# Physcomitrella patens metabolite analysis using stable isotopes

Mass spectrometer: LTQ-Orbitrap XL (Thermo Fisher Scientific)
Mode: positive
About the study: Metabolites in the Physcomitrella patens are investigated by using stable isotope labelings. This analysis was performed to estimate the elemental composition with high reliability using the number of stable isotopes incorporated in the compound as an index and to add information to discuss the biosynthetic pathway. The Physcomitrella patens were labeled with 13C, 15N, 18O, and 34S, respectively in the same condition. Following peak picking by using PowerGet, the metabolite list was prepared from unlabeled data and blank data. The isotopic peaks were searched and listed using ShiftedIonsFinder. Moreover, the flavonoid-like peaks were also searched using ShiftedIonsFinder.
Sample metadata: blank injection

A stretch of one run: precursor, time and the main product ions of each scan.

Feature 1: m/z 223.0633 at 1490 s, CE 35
183.0990:54 195.0796:11 205.1873:11 207.0463:999 208.1167:213 209.0883:111 210.0404:23

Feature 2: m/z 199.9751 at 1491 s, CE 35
100.1165:21 158.9772:999 176.9201:29

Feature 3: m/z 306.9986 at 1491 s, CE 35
265.9113:999 289.3069:14

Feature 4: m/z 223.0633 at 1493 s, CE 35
182.9705:61 207.0983:999 208.1481:199 209.0509:92 210.0580:24

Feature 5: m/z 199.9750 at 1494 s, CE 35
159.0064:999 176.8359:28

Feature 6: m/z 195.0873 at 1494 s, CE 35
89.9512:17 133.9935:22 138.0582:355 139.1138:999 151.1458:20 155.0387:999 159.9606:17 165.7976:11 168.0899:12 172.8716:36 178.0947:58 179.0850:44

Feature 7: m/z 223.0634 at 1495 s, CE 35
183.0248:49 207.1268:999 208.0893:174 209.0452:102 210.0632:20

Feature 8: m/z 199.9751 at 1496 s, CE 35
74.0961:77 159.0084:999 176.9698:29

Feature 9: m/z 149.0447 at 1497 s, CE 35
121.1122:44 131.0875:22 133.0501:999

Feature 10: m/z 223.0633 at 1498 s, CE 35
183.0401:56 205.2602:14 207.0177:999 208.1340:210 209.0772:109 210.0881:23

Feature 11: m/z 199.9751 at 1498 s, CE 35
74.1557:68 100.1648:26 158.9297:999 176.8649:33

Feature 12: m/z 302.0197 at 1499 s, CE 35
239.2182:15 246.0036:37 261.0099:999 264.0028:10 278.7155:326

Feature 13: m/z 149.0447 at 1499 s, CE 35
93.0543:10 107.1710:17 121.1377:34 128.2393:14 131.2436:13 133.0279:999

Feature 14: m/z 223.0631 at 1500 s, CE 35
183.0399:50 205.2203:10 207.0240:999 208.0518:201 209.0829:103 210.0415:21

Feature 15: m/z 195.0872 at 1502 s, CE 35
90.0406:18 111.1278:24 138.1483:450 139.1678:988 150.0472:12 152.1034:43 154.9480:999 159.9152:26 175.9619:11 178.0986:70 186.9257:44

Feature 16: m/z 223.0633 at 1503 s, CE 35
183.1031:50 205.1601:11 207.1121:999 208.1008:186 209.0533:124 210.0647:19

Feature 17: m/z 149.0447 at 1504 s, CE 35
104.1032:13 105.1228:31 107.1468:30 131.0713:16 133.0395:999

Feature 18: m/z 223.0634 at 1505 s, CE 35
182.9068:53 205.1304:12 207.1001:999 208.1228:187 209.0849:105 210.0497:22

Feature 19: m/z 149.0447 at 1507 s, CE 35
107.0945:16 121.1223:45 131.1242:16 133.0579:999

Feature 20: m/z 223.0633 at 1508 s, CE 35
183.1255:41 207.1033:999 208.0884:192 209.0571:99 210.0700:20

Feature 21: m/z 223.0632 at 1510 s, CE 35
182.9920:48 207.0657:999 208.0744:192 209.0923:112 210.0372:19

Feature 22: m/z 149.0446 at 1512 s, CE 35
127.9557:13 128.8851:10 133.0255:999

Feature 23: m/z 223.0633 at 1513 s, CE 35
183.0547:49 207.0611:999 208.1078:182 209.0788:107 210.0853:23

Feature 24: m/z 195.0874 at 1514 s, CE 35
138.0927:388 139.1400:927 140.1145:11 155.0186:999 160.1684:26 172.8732:42 178.1277:67 179.1992:45 184.0703:23

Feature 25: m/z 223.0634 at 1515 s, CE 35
183.0170:48 207.0678:999 208.0922:196 209.0567:107 210.1072:21

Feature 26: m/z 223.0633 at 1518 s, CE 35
182.9244:41 205.1668:10 207.0798:999 208.1410:204 209.0703:100 210.0382:21

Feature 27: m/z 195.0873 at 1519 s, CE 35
110.0682:14 134.1442:32 136.9807:11 138.1719:275 139.0838:999 151.0828:31 152.1745:30 154.9965:859 160.1840:18 163.9993:16 172.9529:30 178.2005:59 179.0958:40 190.0830:12

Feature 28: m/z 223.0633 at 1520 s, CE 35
183.1781:40 207.0508:999 208.1508:200 209.0706:97 210.0246:23

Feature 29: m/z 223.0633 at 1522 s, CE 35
182.9741:262 200.8983:21 208.0894:999 209.9530:129

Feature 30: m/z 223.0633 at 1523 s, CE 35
183.0947:48 205.1768:11 207.0882:999 208.1274:204 209.0613:101 210.0700:20

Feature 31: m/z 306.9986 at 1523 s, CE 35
261.0700:18 265.8976:999 282.9763:19 283.7955:51 289.1045:31

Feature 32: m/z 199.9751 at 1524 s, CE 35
74.1070:72 100.0999:29 159.0002:999 176.8239:32

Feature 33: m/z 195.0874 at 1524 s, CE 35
90.0900:12 111.1311:31 138.1143:330 139.0941:999 140.0390:17 151.0983:28 152.0947:40 154.9634:985 172.8446:41 179.1750:32 181.0879:12

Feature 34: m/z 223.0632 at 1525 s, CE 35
182.9554:45 207.1104:999 208.0780:167 209.0281:108 210.0509:20

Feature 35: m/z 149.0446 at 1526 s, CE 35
93.1189:10 107.0855:12 121.1519:39 131.1694:15 133.0141:999

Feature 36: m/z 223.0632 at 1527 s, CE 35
182.9563:235 200.9384:15 207.2365:95 208.1142:999 209.1005:16 210.0781:110

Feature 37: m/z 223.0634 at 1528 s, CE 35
183.0296:44 207.1141:999 208.1394:177 209.0385:106 210.0769:19

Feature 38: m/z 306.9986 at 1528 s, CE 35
265.9223:999 282.9822:26 289.1747:35

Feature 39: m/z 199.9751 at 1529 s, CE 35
74.1457:77 100.0860:26 158.9594:999 176.8889:27

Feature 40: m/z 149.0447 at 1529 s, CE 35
93.1579:15 107.2302:17 121.1394:41 128.3277:11 131.2225:18 133.1134:999

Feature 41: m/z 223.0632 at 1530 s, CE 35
183.0373:42 207.0649:999 208.1500:211 209.0728:91 210.0236:20

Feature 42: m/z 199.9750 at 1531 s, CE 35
74.0961:74 100.0852:27 159.0782:999 176.9462:28

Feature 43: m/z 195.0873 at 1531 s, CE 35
90.0176:13 136.0925:12 138.0287:301 139.0599:999 151.0316:15 152.0744:27 155.0482:850 160.0316:26 164.0921:17 167.9035:12 173.0173:35 178.0739:100 179.0834:33 187.0402:12

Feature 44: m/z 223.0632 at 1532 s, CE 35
183.0249:49 205.2237:10 207.1189:999 208.0777:194 209.0892:111 210.0637:21

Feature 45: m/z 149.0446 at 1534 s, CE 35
121.1312:41 131.0611:14 133.0255:999

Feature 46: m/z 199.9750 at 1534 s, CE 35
74.1086:67 158.9821:999 176.9413:36

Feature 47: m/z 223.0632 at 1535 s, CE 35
183.0273:50 205.2585:11 207.0857:999 208.0983:188 209.0024:114 210.0306:23

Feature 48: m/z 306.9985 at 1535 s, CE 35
266.0424:999 283.1238:32 283.8405:61 289.1099:22

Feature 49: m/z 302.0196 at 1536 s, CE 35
239.2265:13 246.1367:22 260.7653:999 263.9931:11 278.7515:269 284.1673:20

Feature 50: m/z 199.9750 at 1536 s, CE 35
74.1195:74 100.1444:22 158.9589:999 176.8378:35

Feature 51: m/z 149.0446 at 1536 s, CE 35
107.1109:22 121.1392:38 131.0805:14 133.1261:999

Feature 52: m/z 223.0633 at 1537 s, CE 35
183.1099:42 207.1207:999 208.1043:181 209.0098:109 210.0947:20

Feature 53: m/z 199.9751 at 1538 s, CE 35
74.0896:81 158.9891:999 176.9942:30

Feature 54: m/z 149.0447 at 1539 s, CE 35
107.1156:14 133.0665:999

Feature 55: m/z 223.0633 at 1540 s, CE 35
182.9732:41 207.1001:999 208.0832:181 209.0088:114 210.1402:17

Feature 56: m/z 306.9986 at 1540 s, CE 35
265.9465:999 282.8436:21 289.1898:32

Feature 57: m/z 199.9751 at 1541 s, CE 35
74.1012:68 159.0000:999 176.8764:34

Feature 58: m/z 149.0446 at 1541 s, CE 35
105.1455:11 107.0728:24 121.0174:39 131.0639:18 133.0408:999

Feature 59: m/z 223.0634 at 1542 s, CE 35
183.0583:43 207.1290:999 208.0936:189 209.0407:104 210.0473:25

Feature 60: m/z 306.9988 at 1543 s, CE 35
260.9567:10 265.8799:999 289.1106:32

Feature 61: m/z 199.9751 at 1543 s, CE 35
74.1379:80 100.1537:27 158.9561:999 176.9290:31

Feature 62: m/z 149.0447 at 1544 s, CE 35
93.0572:25 121.0902:41 133.0196:999

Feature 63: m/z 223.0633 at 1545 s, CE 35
182.9590:46 207.0718:999 208.0804:206 209.0588:108 210.0168:19

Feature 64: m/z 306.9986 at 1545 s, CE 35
265.8405:999 284.1547:12 289.0980:29

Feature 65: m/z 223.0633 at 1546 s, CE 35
182.9685:218 200.9163:13 208.1189:999 209.1684:21 210.1204:108

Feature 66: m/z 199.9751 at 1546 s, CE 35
100.0748:24 158.9899:999 176.8735:32

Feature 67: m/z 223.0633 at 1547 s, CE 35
183.0943:38 207.1275:999 208.1398:191 209.0813:101 210.1121:21

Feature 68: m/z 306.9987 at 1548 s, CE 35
261.0623:12 265.8951:999 289.1256:30

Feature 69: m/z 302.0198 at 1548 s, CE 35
239.2738:10 246.0391:31 260.8079:999 278.7080:267 283.8279:13 285.3432:10

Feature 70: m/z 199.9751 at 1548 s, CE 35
74.0527:70 117.0696:11 158.9784:999 176.8285:37

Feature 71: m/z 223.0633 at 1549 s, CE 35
183.0229:215 200.9268:15 208.1362:999 209.0789:13 210.0966:106

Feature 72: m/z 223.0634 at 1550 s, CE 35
183.0522:48 207.0518:999 208.1015:192 209.0838:103 209.9645:25

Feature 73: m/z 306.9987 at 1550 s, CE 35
265.9115:999 284.1523:20 289.2841:22

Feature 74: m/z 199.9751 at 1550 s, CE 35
74.1210:79 100.1327:28 158.9705:999 176.8911:28

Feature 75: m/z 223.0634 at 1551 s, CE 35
183.0181:198 200.9285:13 208.1107:999 209.0707:13 210.0475:107

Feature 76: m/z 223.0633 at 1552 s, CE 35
183.0523:41 207.0712:999 208.0419:194 209.0820:108 210.0708:20

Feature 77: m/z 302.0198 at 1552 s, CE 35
239.1761:22 246.0045:27 257.1046:11 260.7912:999 264.0570:10 278.7226:225 285.0085:21

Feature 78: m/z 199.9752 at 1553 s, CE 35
74.0610:87 100.0496:27 158.9858:999 176.9159:32

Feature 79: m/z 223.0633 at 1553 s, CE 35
183.0929:197 200.9857:14 207.0063:91 208.1143:999 210.0185:116

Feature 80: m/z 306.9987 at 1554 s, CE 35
261.0321:13 265.9264:999 284.0609:35 288.1412:13 289.0661:42 298.3298:20

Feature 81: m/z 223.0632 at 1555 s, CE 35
183.1019:35 207.0995:999 208.1705:200 209.0439:95 210.0264:24

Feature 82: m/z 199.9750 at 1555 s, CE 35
159.0089:999 176.8486:21

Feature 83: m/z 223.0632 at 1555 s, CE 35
183.0414:203 201.0664:12 207.9904:999 208.9998:16 210.1229:92

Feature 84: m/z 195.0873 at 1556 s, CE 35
89.0074:16 110.1395:12 111.1174:32 138.0822:345 139.0863:999 150.0779:14 152.1161:46 154.9657:955 160.0924:10 163.8871:20 172.8079:27 178.1306:90 179.1288:43

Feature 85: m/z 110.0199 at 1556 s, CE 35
66.0420:513 105.1069:999 107.9566:624

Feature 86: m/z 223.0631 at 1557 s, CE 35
182.9576:41 207.0966:999 208.1582:205 209.0502:102 210.0497:23

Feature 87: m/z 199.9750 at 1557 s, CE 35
100.0238:26 158.9432:999 176.8126:27

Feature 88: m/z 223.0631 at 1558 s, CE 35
182.9668:191 207.9787:999 210.1368:96

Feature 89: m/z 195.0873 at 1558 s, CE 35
89.9919:13 110.1006:39 111.0853:17 138.1253:413 139.1099:948 152.1546:57 155.0051:999 160.1116:24 168.1860:24 173.0035:29 178.2030:86 179.1647:32 182.1379:12 184.1361:19

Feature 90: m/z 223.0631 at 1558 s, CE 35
183.1285:21 184.0263:61 189.1628:10 207.0517:38 209.1017:999 211.1006:109

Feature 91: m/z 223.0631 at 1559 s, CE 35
183.0936:40 207.1328:999 208.1593:200 209.0373:93 210.1039:20
